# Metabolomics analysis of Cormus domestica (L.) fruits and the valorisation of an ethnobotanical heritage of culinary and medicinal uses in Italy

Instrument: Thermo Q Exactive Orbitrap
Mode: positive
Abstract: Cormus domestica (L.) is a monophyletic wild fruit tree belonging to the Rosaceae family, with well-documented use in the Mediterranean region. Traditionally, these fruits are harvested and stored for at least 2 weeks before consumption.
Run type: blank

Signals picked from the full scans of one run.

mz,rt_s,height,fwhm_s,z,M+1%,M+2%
116.9718,738,3.1e5,21,-,-,-
90.0912,738,3.0e5,3,-,-,-
155.0315,738,2.9e5,5,-,-,-
150.9687,738,3.1e5,20,-,-,-
237.0736,738,3.1e5,14,-,-,-
501.3755,738,3.0e5,9,-,-,-
167.9878,738,3.3e5,2,-,-,-
249.1093,738,3.0e5,4,-,-,-
94.0650,738,2.9e5,3,-,-,-
100.0755,738,2.8e5,7,-,-,-
575.4125,738,2.7e5,1,-,-,-
296.2193,738,2.5e5,4,-,-,-
133.0396,739,4.5e5,4,-,-,-
202.1799,739,4.0e5,59,-,-,-
289.1772,739,3.2e5,8,-,-,-
174.9827,739,2.6e5,6,-,-,-
87.0828,739,4.2e5,1,-,-,-
523.6000,739,3.2e5,22,-,-,-
328.8996,739,3.1e5,6,-,-,-
157.0017,739,3.8e5,15,-,-,-
128.0692,739,2.7e5,4,-,-,-
301.0751,740,7.7e5,125,-,-,-
495.3803,740,6.2e5,2,-,-,-
133.0023,740,5.5e5,88,-,-,-
132.1017,740,3.2e5,23,-,-,-
431.9165,740,2.8e5,3,-,-,-
652.8251,740,3.1e5,2,-,-,-
141.0908,740,2.9e5,4,-,-,-
149.0182,741,7.8e5,11,-,-,-
281.1358,741,3.6e5,23,-,-,-
362.2408,741,3.3e5,5,-,-,-
162.9497,741,3.2e5,19,-,-,-
141.9584,741,8.1e5,12,-,-,-
696.8461,741,6.5e5,91,-,-,-
100.1119,741,6.0e5,127,-,-,-
283.1513,741,3.7e5,53,-,-,-
299.1464,741,3.1e5,2,-,-,-
367.2452,741,3.1e5,8,-,-,-
360.3232,741,2.9e5,4,-,-,-
123.0551,741,2.8e5,6,-,-,-
517.3702,741,2.8e5,2,-,-,-
128.0701,741,2.6e5,3,-,-,-
702.8630,742,8.6e5,93,-,-,-
408.9187,742,5.5e5,110,-,-,-
286.9588,742,3.1e5,11,-,-,-
381.2972,742,3.0e5,7,-,-,-
231.0838,742,3.0e5,2,-,-,-
690.8288,742,2.6e5,6,-,-,-
235.9098,742,4.4e5,97,-,-,-
186.0452,742,3.1e5,5,-,-,-
303.8972,743,5.0e5,94,-,-,-
149.0059,743,9.7e5,28,-,-,-
227.0886,743,3.3e5,19,-,-,-
285.1307,743,3.2e5,3,-,-,-
120.0559,743,3.0e5,11,-,-,-
94.0650,743,2.8e5,3,-,-,-
207.1351,743,2.6e5,3,-,-,-
149.0230,744,1.6e6,3,-,-,-
297.1671,744,4.7e5,117,-,-,-
199.0575,744,3.4e5,20,-,-,-
255.1489,744,3.3e5,6,-,-,-
135.9924,744,3.2e5,12,-,-,-
296.2196,744,3.0e5,5,-,-,-
367.2452,744,2.9e5,8,-,-,-
314.9308,744,2.8e5,6,-,-,-
379.2451,744,3.5e5,16,-,-,-
575.4120,744,3.5e5,13,-,-,-
262.9922,744,3.4e5,5,-,-,-
302.8595,744,3.1e5,4,-,-,-
305.2449,744,3.0e5,2,-,-,-
209.0003,744,2.7e5,3,-,-,-
143.0677,744,2.6e5,3,-,-,-
164.9465,744,3.1e5,3,-,-,-
271.1513,744,3.4e5,14,-,-,-
337.1982,744,3.3e5,12,-,-,-
167.0674,744,3.2e5,10,-,-,-
352.8973,744,2.7e5,6,-,-,-
128.1432,745,7.3e5,122,-,-,-
174.9828,745,3.4e5,6,-,-,-
157.0018,745,3.4e5,4,-,-,-
245.1283,745,3.1e5,10,-,-,-
639.4950,745,5.0e5,5,-,-,-
413.3015,745,3.6e5,15,-,-,-
278.8929,745,3.0e5,9,-,-,-
306.9320,745,3.3e5,8,-,-,-
420.8845,745,3.0e5,4,-,-,-
393.2092,745,2.9e5,6,-,-,-
389.3968,745,2.7e5,9,-,-,-
899.7083,745,2.6e5,4,-,-,-
267.0325,746,6.6e5,134,-,-,-
297.2400,746,3.9e5,22,-,-,-
238.8837,746,3.4e5,5,-,-,-
265.1408,746,3.1e5,4,-,-,-
155.0316,746,3.0e5,3,-,-,-
307.9772,746,2.8e5,3,-,-,-
307.2243,746,2.6e5,4,-,-,-
115.0752,746,3.4e5,15,-,-,-
89.9608,746,3.2e5,22,-,-,-
111.0440,746,2.9e5,1,-,-,-
119.9820,746,2.6e5,2,-,-,-
832.8207,747,3.5e5,28,-,-,-
257.1356,747,3.4e5,6,-,-,-
365.1053,747,2.8e5,3,-,-,-
128.0691,747,2.6e5,7,-,-,-
227.9545,747,1.1e6,104,-,-,-
267.1564,747,4.9e5,119,-,-,-
283.2822,747,3.8e5,8,-,-,-
333.0484,747,3.7e5,28,-,-,-
249.1094,747,3.6e5,18,-,-,-
238.9070,747,5.3e5,103,-,-,-
141.0909,747,3.3e5,6,-,-,-
362.2408,747,3.0e5,9,-,-,-
349.2345,748,4.0e5,96,-,-,-
212.9352,748,3.9e5,37,-,-,-
83.0102,748,3.6e5,22,-,-,-
314.9310,748,2.8e5,3,-,-,-
517.3705,748,2.6e5,4,-,-,-
476.9065,748,2.6e5,3,-,-,-
149.0183,748,8.5e5,9,-,-,-
116.9901,748,7.0e5,14,-,-,-
241.1044,748,3.9e5,37,-,-,-
305.2450,748,3.5e5,3,-,-,-
125.0959,748,3.0e5,7,-,-,-
372.8817,748,2.9e5,2,-,-,-
219.0263,748,2.9e5,4,-,-,-
492.8838,748,1.7e6,99,-,-,-
338.1666,748,3.6e5,7,-,-,-
285.1306,749,3.6e5,4,-,-,-
215.0522,749,2.8e5,8,-,-,-
498.3991,749,2.8e5,3,-,-,-
334.9147,749,2.7e5,3,-,-,-
135.9997,749,3.3e5,24,-,-,-
237.1094,750,1.2e6,129,-,-,-
231.0837,750,3.1e5,9,-,-,-
104.0705,750,2.9e5,4,-,-,-
289.1772,750,3.5e5,11,-,-,-
179.0675,750,3.0e5,3,-,-,-
262.9923,750,3.0e5,5,-,-,-
85.0759,750,2.6e5,3,-,-,-
160.0054,750,3.2e5,7,-,-,-
120.1017,750,1.0e6,121,-,-,-
141.9583,750,9.2e5,2,-,-,-
563.4643,750,3.5e5,2,-,-,-
257.1357,750,3.3e5,6,-,-,-
74.0680,750,3.2e5,9,-,-,-
201.0367,751,7.7e5,135,-,-,-
425.2868,751,3.3e5,6,-,-,-
202.9458,751,3.2e5,23,-,-,-
159.9670,751,3.7e5,54,-,-,-
331.2166,751,4.2e5,114,-,-,-
306.8943,751,3.5e5,8,-,-,-
419.3149,751,3.4e5,10,-,-,-
120.0559,751,3.1e5,6,-,-,-
177.9775,751,2.9e5,3,-,-,-
204.9568,752,1.7e6,115,-,-,-
566.8882,752,1.5e6,101,-,-,-
195.0175,752,3.8e5,39,-,-,-
82.9447,752,2.7e5,7,-,-,-
196.0137,752,2.7e5,7,-,-,-
213.1458,752,1.8e6,128,-,-,-
231.0473,752,5.0e5,94,-,-,-
297.2401,752,2.9e5,4,-,-,-
305.1570,752,7.6e5,139,-,-,-
340.9316,752,6.3e5,113,-,-,-
569.4304,752,3.3e5,4,-,-,-
255.1490,752,3.2e5,11,-,-,-
523.6003,752,2.9e5,8,-,-,-
160.9897,752,2.8e5,9,-,-,-
172.1021,752,2.5e5,4,-,-,-
91.0389,753,3.1e5,4,-,-,-
241.1407,753,1.3e6,126,-,-,-
272.9442,753,1.3e6,118,-,-,-
87.0831,753,4.1e5,3,-,-,-
104.1068,753,3.7e5,38,-,-,-
287.1325,753,3.7e5,22,-,-,-
149.9718,753,3.4e5,3,-,-,-
517.3705,753,3.0e5,4,-,-,-
393.2092,753,3.0e5,9,-,-,-
161.9694,753,2.9e5,3,-,-,-
187.0575,753,7.5e5,121,-,-,-
384.8711,753,5.3e5,71,-,-,-
227.0886,753,3.2e5,6,-,-,-
363.9292,753,2.9e5,4,-,-,-
197.0782,754,1.0e6,121,-,-,-
764.8333,754,5.5e5,89,-,-,-
311.1827,754,4.3e5,32,-,-,-
269.1722,754,3.8e5,15,-,-,-
94.0650,754,3.0e5,8,-,-,-
178.0103,754,2.6e5,6,-,-,-
228.9556,754,4.8e5,37,-,-,-
298.1996,754,3.8e5,30,-,-,-
223.0488,754,3.1e5,2,-,-,-
120.9590,754,2.4e5,2,-,-,-
255.1563,754,1.7e6,127,-,-,-
168.9956,754,1.6e6,60,-,-,-
125.1072,754,3.2e5,11,-,-,-
174.9827,754,3.0e5,6,-,-,-
838.8375,755,4.6e5,83,-,-,-
367.2453,755,4.0e5,8,-,-,-
167.0673,755,3.5e5,3,-,-,-
129.0543,755,3.4e5,13,-,-,-
144.1381,755,3.2e5,3,-,-,-
238.8837,755,3.1e5,5,-,-,-
128.0682,755,3.0e5,4,-,-,-
282.0478,755,2.9e5,3,-,-,-
225.0341,755,5.7e5,60,-,-,-
184.9768,755,3.3e5,3,-,-,-
430.2434,755,2.7e5,4,-,-,-
384.2068,755,2.7e5,3,-,-,-
116.9718,755,3.0e5,5,-,-,-
101.0031,755,2.9e5,7,-,-,-
199.0575,755,2.9e5,6,-,-,-
389.3969,755,2.7e5,5,-,-,-
162.9915,756,1.2e6,58,-,-,-
327.1775,756,1.0e6,128,-,-,-
149.0183,756,9.2e5,9,-,-,-
89.1153,756,8.3e5,122,-,-,-
136.0732,756,6.6e5,121,-,-,-
378.8542,756,3.2e5,8,-,-,-
448.8628,756,1.4e6,98,-,-,-
149.0069,756,9.3e5,2,-,-,-
247.8988,756,2.7e5,6,-,-,-
333.0485,757,3.6e5,4,-,-,-
237.0737,757,3.5e5,15,-,-,-
314.9309,757,3.0e5,3,-,-,-
141.0909,757,2.6e5,2,-,-,-
216.9224,757,1.0e6,117,-,-,-
203.0579,757,3.5e5,3,-,-,-
73.0133,757,3.1e5,4,-,-,-
395.2765,757,3.0e5,3,-,-,-
381.2972,757,3.0e5,4,-,-,-
349.1831,757,5.5e5,111,-,-,-
295.1515,757,4.4e5,54,-,-,-
652.8254,757,3.4e5,10,-,-,-
179.0673,757,2.9e5,3,-,-,-
98.9612,757,2.8e5,2,-,-,-
160.9898,757,2.8e5,4,-,-,-
217.1043,757,2.2e6,150,-,-,-
242.2839,757,1.8e6,115,1,19,-
229.1407,757,7.7e5,140,-,-,-
123.0501,757,3.4e5,22,-,-,-
585.3550,757,3.3e5,4,-,-,-
174.9827,757,3.1e5,7,-,-,-
304.2609,758,1.3e6,10,-,-,-
295.1878,758,1.2e6,128,-,-,-
353.1452,758,8.3e5,126,-,-,-
289.9252,758,4.7e5,104,-,-,-
326.9029,758,3.4e5,6,-,-,-
107.9666,758,2.7e5,5,-,-,-
360.3232,758,2.6e5,2,-,-,-
155.0008,758,3.9e5,71,-,-,-
262.9924,758,3.4e5,3,-,-,-
172.1022,758,2.8e5,2,-,-,-
103.1309,758,1.4e6,140,-,-,-
80.9477,758,7.6e5,58,-,-,-
299.1464,758,3.4e5,17,-,-,-
606.4731,758,3.2e5,3,-,-,-
304.8564,758,3.1e5,5,-,-,-
116.9824,759,6.4e5,5,-,-,-
296.2196,759,2.6e5,5,-,-,-
94.0650,759,2.8e5,3,-,-,-
198.1275,759,4.6e5,59,-,-,-
622.8412,759,4.2e5,3,-,-,-
158.0866,759,3.8e5,31,-,-,-
255.1490,759,3.5e5,15,-,-,-
219.0263,759,3.1e5,9,-,-,-
179.1037,759,2.6e5,3,-,-,-
628.8585,760,8.8e5,95,-,-,-
382.8723,760,8.0e5,59,-,-,-
615.4949,760,3.7e5,3,-,-,-
338.1664,760,3.6e5,7,-,-,-
167.0677,760,3.1e5,5,-,-,-
178.0102,760,3.0e5,3,-,-,-
314.9309,760,2.9e5,2,-,-,-
196.0137,760,2.9e5,9,-,-,-
141.0909,760,2.6e5,3,-,-,-
215.1251,760,7.4e5,129,-,-,-
172.0942,760,3.5e5,11,-,-,-
174.9825,760,3.4e5,13,-,-,-
128.0704,760,2.8e5,3,-,-,-
261.1307,761,1.2e6,133,-,-,-
172.9877,761,8.2e5,183,-,-,-
195.0986,761,6.5e5,63,-,-,-
174.1850,761,5.6e5,75,-,-,-
221.9377,761,4.4e5,60,-,-,-
476.9064,761,3.7e5,6,-,-,-
923.7663,761,3.1e5,3,-,-,-
362.2408,761,3.5e5,12,-,-,-
91.0388,761,3.1e5,4,-,-,-
498.9008,761,2.2e6,102,-,-,-
560.5032,761,2.0e6,2,1,36,-
475.4139,761,1.6e6,3,1,41,-
107.0490,761,1.5e6,3,-,-,-
297.1960,761,1.3e6,123,-,-,-
419.3515,761,6.9e5,3,-,-,-
562.5200,761,6.3e5,3,-,-,-
516.8502,761,5.8e5,84,-,-,-
592.5295,761,5.7e5,2,-,-,-
943.7346,761,5.3e5,3,-,-,-
882.7596,761,3.8e5,21,-,-,-
306.8944,761,3.6e5,4,-,-,-
297.2399,761,3.4e5,6,-,-,-
518.8472,761,3.3e5,29,-,-,-
501.3754,761,3.3e5,7,-,-,-
352.8971,761,3.2e5,14,-,-,-
73.0133,761,3.1e5,3,-,-,-
249.1571,762,7.1e5,64,-,-,-
615.4287,762,6.2e5,2,-,-,-
267.1200,762,4.8e5,114,-,-,-
132.1017,762,3.9e5,11,-,-,-
313.9565,762,3.7e5,9,-,-,-
149.9718,762,3.4e5,6,-,-,-
302.8596,762,3.2e5,15,-,-,-
523.6000,762,3.2e5,3,-,-,-
115.0752,762,2.9e5,3,-,-,-
75.0997,762,1.3e6,122,-,-,-
590.5502,762,7.2e5,3,-,-,-
621.4462,762,6.0e5,3,-,-,-
218.9196,762,4.2e5,30,-,-,-
152.0083,762,3.1e5,8,-,-,-
285.1308,762,3.0e5,4,-,-,-
237.0736,762,2.9e5,5,-,-,-
164.9466,762,3.8e5,18,-,-,-
337.1981,762,3.3e5,7,-,-,-
149.0185,763,7.7e5,6,-,-,-
832.8207,763,4.4e5,26,-,-,-
241.0679,763,2.5e5,3,-,-,-
641.5108,763,8.1e5,6,-,-,-
349.2346,763,4.0e5,9,-,-,-
129.0031,763,3.2e5,5,-,-,-
149.0230,764,1.7e6,22,-,-,-
622.8415,764,4.0e5,10,-,-,-
90.0912,764,3.5e5,14,-,-,-
271.1514,764,3.4e5,18,-,-,-
123.0915,764,3.4e5,3,-,-,-
314.9309,764,3.2e5,4,-,-,-
575.4124,764,3.2e5,4,-,-,-
104.0704,764,3.2e5,10,-,-,-
149.0182,764,7.0e5,4,-,-,-
91.9798,764,4.5e5,120,-,-,-
217.1431,764,4.2e5,28,-,-,-
171.0332,764,3.3e5,3,-,-,-
144.1381,764,2.9e5,3,-,-,-
100.0755,764,2.8e5,6,-,-,-
167.0668,764,2.7e5,3,-,-,-
634.8756,764,9.9e5,101,-,-,-
881.7560,764,6.7e5,20,-,-,-
142.0837,764,4.4e5,56,-,-,-
584.8376,764,4.1e5,86,-,-,-
241.1044,764,3.9e5,18,-,-,-
202.9458,764,3.5e5,10,-,-,-
606.4722,764,3.5e5,10,-,-,-
518.8470,764,3.0e5,5,-,-,-
173.0418,765,8.8e5,110,-,-,-
108.0806,765,8.7e5,127,-,-,-
205.0564,765,5.7e5,61,-,-,-
161.0563,765,5.0e5,71,-,-,-
257.1356,765,3.6e5,4,-,-,-
352.8971,765,3.3e5,4,-,-,-
299.1464,765,3.2e5,10,-,-,-
338.1664,765,3.1e5,3,-,-,-
305.2448,765,2.7e5,2,-,-,-
164.0011,765,2.5e5,2,-,-,-
217.0681,765,6.5e5,70,-,-,-
381.2609,765,4.1e5,116,-,-,-
315.1776,765,4.1e5,9,-,-,-
337.2710,765,3.6e5,12,-,-,-
115.0752,765,3.4e5,14,-,-,-
152.9690,765,3.0e5,5,-,-,-
306.8945,765,2.8e5,4,-,-,-
560.8712,765,1.2e6,102,-,-,-
287.1326,765,3.3e5,6,-,-,-
365.1054,765,3.1e5,6,-,-,-
82.9447,765,2.9e5,7,-,-,-
253.1407,766,1.6e6,128,-,-,-
335.1251,766,6.2e5,63,-,-,-
107.9667,766,3.1e5,7,-,-,-
289.1771,766,2.8e5,7,-,-,-
101.0032,766,3.2e5,3,-,-,-
307.9773,766,3.2e5,8,-,-,-
123.0501,766,2.9e5,2,-,-,-
162.9914,766,1.0e6,2,-,-,-
197.1282,766,3.8e5,10,-,-,-
86.0963,767,9.6e5,122,-,-,-
172.9874,767,6.4e5,4,-,-,-
186.0453,767,3.0e5,7,-,-,-
379.2451,767,3.3e5,10,-,-,-
149.0229,767,1.5e6,2,-,-,-
132.1017,767,3.0e5,3,-,-,-
236.9067,768,6.6e5,20,-,-,-
372.8816,768,3.7e5,9,-,-,-
160.9897,768,3.4e5,7,-,-,-
548.4025,768,3.4e5,15,-,-,-
245.1146,768,8.4e5,127,-,-,-
217.0468,768,4.4e5,110,-,-,-
165.0883,768,3.9e5,20,-,-,-
133.0291,768,6.1e5,38,-,-,-
167.0310,768,4.2e5,57,-,-,-
187.0938,768,4.1e5,58,-,-,-
212.9352,768,3.1e5,7,-,-,-
